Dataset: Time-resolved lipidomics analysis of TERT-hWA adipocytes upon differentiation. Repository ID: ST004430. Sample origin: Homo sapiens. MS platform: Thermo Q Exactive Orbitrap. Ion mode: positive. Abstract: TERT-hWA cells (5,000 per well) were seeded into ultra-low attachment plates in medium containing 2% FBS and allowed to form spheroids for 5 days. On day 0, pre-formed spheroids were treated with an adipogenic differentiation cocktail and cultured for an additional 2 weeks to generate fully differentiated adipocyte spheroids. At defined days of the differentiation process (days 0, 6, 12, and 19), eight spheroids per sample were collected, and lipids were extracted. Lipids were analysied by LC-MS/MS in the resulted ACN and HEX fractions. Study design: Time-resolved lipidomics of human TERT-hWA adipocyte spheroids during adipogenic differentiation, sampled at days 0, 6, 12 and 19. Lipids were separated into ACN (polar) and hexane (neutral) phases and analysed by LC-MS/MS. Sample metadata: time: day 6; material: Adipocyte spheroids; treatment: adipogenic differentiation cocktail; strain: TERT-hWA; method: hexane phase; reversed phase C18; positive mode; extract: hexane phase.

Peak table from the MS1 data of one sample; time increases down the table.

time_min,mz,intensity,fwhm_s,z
13.38,662.573,1.3e5,13,-
13.38,667.528,1.2e5,13,-
13.38,334.332,6.5e4,439,-
13.42,818.189,1.5e5,19,1
13.42,633.486,1.3e5,16,-
13.42,342.300,3.4e4,11,-
13.47,778.578,6.5e4,11,-
13.51,583.450,1.1e5,16,-
13.51,783.533,6.2e4,19,-
13.51,359.254,4.9e4,169,-
13.51,311.147,4.0e4,43,-
13.56,591.497,2.2e5,13,1
13.56,481.285,1.1e5,436,-
13.56,586.541,8.3e4,13,-
13.56,502.520,4.0e4,16,-
13.60,680.583,1.3e5,29,1
13.60,685.539,9.1e4,27,1
13.60,376.060,6.8e4,428,-
13.60,317.305,3.8e4,43,-
13.60,740.766,3.8e4,37,-
13.60,567.892,3.8e4,13,-
13.64,726.287,1.6e5,13,1
13.64,316.212,4.0e4,16,-
13.64,406.330,3.6e4,21,-
13.69,283.151,3.8e4,38,-
13.69,304.300,3.7e4,59,-
13.73,711.554,4.3e4,11,-
13.73,280.212,4.0e4,72,-
13.73,429.844,3.6e4,53,-
13.73,267.232,3.2e4,19,-
13.78,668.596,1.0e5,16,-
13.78,646.615,7.7e4,16,-
13.78,299.258,4.4e4,51,-
13.78,337.235,4.3e4,59,-
13.78,845.800,3.2e4,27,-
13.82,813.601,8.6e4,24,1
13.82,385.154,3.4e4,27,-
13.82,271.227,3.1e4,16,-
13.82,373.140,3.0e4,27,-
13.87,797.628,2.6e5,24,1
13.87,792.672,2.5e5,24,1
13.87,820.703,6.5e4,21,-
13.87,256.080,3.2e4,19,-
13.87,582.863,3.1e4,21,-
13.91,538.382,2.3e5,16,1
13.91,804.594,1.1e5,13,1
13.96,675.497,1.6e5,14,-
13.96,682.600,1.3e5,14,-
13.96,787.586,1.2e5,22,1
14.05,745.597,1.5e5,21,1
14.05,792.558,5.8e4,11,-
14.05,831.667,5.1e4,13,-
14.05,352.103,4.6e4,172,-
14.05,269.075,4.1e4,198,-
14.14,740.642,1.4e5,24,1
14.14,799.507,8.9e4,13,-
14.14,384.348,3.8e4,91,-
14.14,488.956,3.7e4,46,-
14.14,303.290,3.6e4,43,-
14.18,271.033,7.0e4,230,-
14.18,438.349,5.0e4,230,-
14.18,766.581,4.9e4,35,-
14.18,399.179,4.9e4,214,-
14.18,285.298,4.5e4,230,-
14.18,330.301,4.5e4,80,-
14.18,460.306,4.3e4,92,-
14.18,740.765,4.2e4,32,-
14.18,497.831,3.8e4,27,-
14.22,772.557,1.5e5,11,1
14.22,860.734,7.2e4,72,-
14.22,470.813,6.5e4,356,-
14.22,751.564,6.3e4,97,-
14.22,648.389,6.0e4,11,-
14.22,393.288,5.7e4,27,-
14.22,352.248,4.8e4,107,-
14.22,820.780,4.3e4,80,-
14.22,288.181,4.2e4,233,-
14.22,366.264,4.2e4,142,-
14.22,541.451,4.0e4,64,-
14.22,422.290,3.9e4,51,-
14.22,278.132,3.6e4,13,-
14.22,283.190,3.4e4,19,-
14.22,480.158,3.0e4,27,-
14.27,317.115,1.9e5,304,1
14.27,409.272,4.9e4,219,-
14.27,672.778,4.6e4,153,-
14.27,257.100,4.4e4,83,-
14.27,301.162,4.0e4,110,-
14.27,280.176,3.9e4,94,-
14.27,371.885,3.8e4,99,-
14.31,351.100,2.1e5,299,-
14.31,544.474,1.9e5,13,1
14.31,572.505,1.0e5,13,-
14.31,565.403,8.9e4,11,-
14.31,446.888,6.9e4,571,-
14.31,606.788,5.9e4,431,-
14.31,417.378,4.5e4,96,-
14.31,497.259,4.0e4,54,-
14.31,324.237,3.6e4,38,-
14.31,567.892,3.2e4,24,-
14.36,332.840,3.8e4,110,-
14.40,597.465,9.7e4,14,-
14.40,627.497,6.4e4,11,-
14.45,896.620,2.3e5,11,1
14.45,889.518,1.2e5,11,1
14.45,851.561,1.2e5,13,-
14.45,784.645,9.8e4,11,-
14.45,326.342,3.8e4,64,-
14.45,507.860,3.3e4,19,-
14.50,334.837,4.2e4,67,-
14.50,317.305,4.0e4,51,-
14.50,326.269,3.3e4,13,-
14.54,792.593,1.4e5,13,1
14.54,283.226,3.9e4,158,-
14.54,381.341,3.7e4,86,-
14.54,845.801,3.3e4,19,-
14.58,338.269,3.7e4,19,-
14.63,836.734,2.5e5,16,1
14.63,857.663,9.2e4,13,-
14.63,820.704,5.3e4,11,-
14.63,825.660,4.9e4,11,-
14.63,284.186,3.5e4,48,-
14.67,258.207,3.5e4,21,-
14.72,794.688,5.4e4,16,-
14.72,799.644,5.4e4,16,-
14.72,317.194,3.7e4,19,-
14.76,815.675,5.6e4,16,-
14.76,729.544,5.4e4,27,-
14.76,513.372,4.0e4,21,-
14.76,400.903,4.0e4,78,-
14.76,699.797,3.4e4,19,-
14.76,480.158,3.3e4,27,-
14.81,708.615,1.7e5,38,1
14.81,713.570,1.6e5,38,1
14.81,839.675,1.3e5,40,1
14.81,834.720,9.5e4,48,1
14.81,800.306,8.1e4,11,3
14.81,420.969,3.4e4,16,-
14.85,645.544,1.2e5,13,-
14.85,640.589,7.6e4,13,-
14.85,604.790,5.2e4,299,-
14.85,312.253,4.1e4,123,-
14.85,482.288,3.6e4,24,-
14.89,694.720,9.5e4,19,-
14.89,865.690,7.6e4,81,1
14.89,631.555,6.6e4,16,-
14.89,717.452,6.3e4,11,-
14.94,674.776,4.3e4,183,-
14.94,277.216,3.4e4,11,-
14.98,272.943,3.3e4,62,-
15.03,739.586,2.5e5,19,1
15.03,619.528,1.9e5,16,1
15.03,755.561,1.0e5,16,-
15.03,710.630,7.5e4,19,-
15.03,614.573,6.8e4,13,-
15.03,863.753,6.2e4,37,-
15.03,635.503,5.3e4,16,-
15.03,333.000,3.9e4,46,-
15.03,295.152,3.3e4,16,-
15.07,687.555,2.4e5,24,1
15.07,648.630,2.3e5,13,1
15.07,849.547,1.5e5,13,1
15.07,367.227,1.2e5,13,-
15.07,703.528,9.5e4,16,-
15.07,950.668,7.7e4,13,-
15.07,278.132,3.2e4,19,-
15.12,772.646,7.6e4,11,-
15.12,489.395,6.6e4,13,-
15.12,497.832,3.4e4,32,-
15.16,572.505,2.1e5,16,1
15.16,593.434,1.3e5,16,-
15.16,425.215,8.3e4,439,-
15.16,529.463,6.4e4,30,-
15.16,319.285,3.9e4,51,-
15.16,300.254,3.3e4,32,-
15.16,305.245,3.2e4,16,-
15.21,385.235,4.5e4,153,-
15.21,352.234,3.8e4,56,-
15.21,259.206,3.3e4,24,-
15.21,284.222,2.9e4,30,-
15.25,760.646,6.0e4,16,-
15.25,329.158,3.7e4,35,-
15.25,316.212,3.6e4,73,-
15.30,394.302,6.1e4,228,-
15.30,434.781,4.8e4,126,-
15.30,277.216,4.4e4,16,-
15.30,799.643,4.2e4,14,-
15.30,265.142,3.9e4,118,-
15.30,389.346,3.4e4,30,-
15.30,286.202,3.0e4,22,-
15.34,783.533,1.6e5,16,1
15.34,799.508,1.3e5,14,1
15.34,722.631,1.2e5,11,-
15.34,727.586,1.2e5,16,1
15.34,806.610,7.2e4,16,-
15.34,740.766,3.5e4,35,-
15.39,258.207,3.6e4,25,-
15.43,286.274,3.5e4,16,-
15.53,649.634,4.3e4,11,-
15.53,429.319,4.3e4,86,-
